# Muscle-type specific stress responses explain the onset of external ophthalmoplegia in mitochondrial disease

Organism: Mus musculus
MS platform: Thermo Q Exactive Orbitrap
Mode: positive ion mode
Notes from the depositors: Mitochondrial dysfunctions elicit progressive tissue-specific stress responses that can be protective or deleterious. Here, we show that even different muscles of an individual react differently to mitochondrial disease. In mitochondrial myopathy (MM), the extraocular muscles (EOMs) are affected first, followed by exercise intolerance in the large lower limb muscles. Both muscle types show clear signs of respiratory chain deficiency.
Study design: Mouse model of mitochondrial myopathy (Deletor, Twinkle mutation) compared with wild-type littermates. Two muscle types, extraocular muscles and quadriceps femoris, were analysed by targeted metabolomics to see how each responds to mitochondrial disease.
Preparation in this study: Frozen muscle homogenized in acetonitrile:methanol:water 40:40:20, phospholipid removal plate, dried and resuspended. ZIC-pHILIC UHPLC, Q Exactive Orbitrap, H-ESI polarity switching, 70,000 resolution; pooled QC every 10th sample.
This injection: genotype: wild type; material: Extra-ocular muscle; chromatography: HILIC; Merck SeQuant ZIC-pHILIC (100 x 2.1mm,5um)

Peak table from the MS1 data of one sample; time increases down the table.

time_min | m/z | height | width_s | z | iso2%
0.08 | 74.095 | 1.1e5 | 7 | - | -
0.13 | 167.154 | 3.3e5 | 20 | 1 | -
0.42 | 114.066 | 1.1e6 | 5 | - | -
0.42 | 104.071 | 1.0e6 | 5 | - | -
0.42 | 82.053 | 9.4e5 | 5 | - | -
0.56 | 114.066 | 1.1e6 | 42 | - | -
0.56 | 82.053 | 1.0e6 | 20 | - | -
0.58 | 104.071 | 1.1e6 | 17 | - | -
0.84 | 104.107 | 1.9e5 | 53 | - | -
0.86 | 104.071 | 1.2e6 | 8 | - | -
0.86 | 82.053 | 1.0e6 | 6 | - | -
0.88 | 144.982 | 3.7e5 | 45 | - | -
1.04 | 239.139 | 1.8e6 | 110 | 1 | -
1.04 | 59.061 | 1.7e6 | 110 | - | -
1.04 | 82.053 | 1.0e6 | 12 | - | -
1.04 | 132.077 | 8.4e5 | 5 | - | -
1.04 | 186.222 | 3.0e5 | 72 | - | -
1.04 | 98.071 | 1.8e5 | 5 | - | -
1.04 | 97.991 | 1.6e5 | 5 | - | -
1.04 | 101.071 | 1.4e5 | 5 | - | -
1.04 | 111.092 | 1.2e5 | 5 | - | -
1.14 | 82.053 | 8.7e5 | 7 | - | -
1.18 | 313.176 | 1.2e5 | 113 | - | -
1.30 | 114.066 | 1.2e6 | 13 | - | -
1.38 | 104.071 | 1.6e6 | 31 | - | -
1.38 | 82.053 | 1.0e6 | 14 | - | -
1.54 | 82.053 | 9.9e5 | 10 | - | -
1.56 | 144.982 | 4.3e5 | 61 | - | -
1.56 | 172.097 | 1.0e5 | 93 | - | -
1.58 | 104.071 | 1.5e6 | 13 | - | -
1.62 | 146.980 | 2.0e5 | 104 | - | -
1.66 | 118.082 | 9.2e4 | 37 | - | -
1.78 | 104.071 | 1.8e6 | 13 | - | -
1.78 | 250.051 | 5.0e5 | 100 | - | -
1.78 | 234.077 | 4.1e5 | 100 | - | -
1.78 | 193.134 | 2.2e5 | 110 | 1 | -
1.86 | 212.091 | 8.8e4 | 12 | - | -
1.90 | 256.165 | 1.4e5 | 106 | - | -
1.90 | 520.355 | 1.0e5 | 7 | - | -
1.92 | 323.528 | 1.2e5 | 5 | - | -
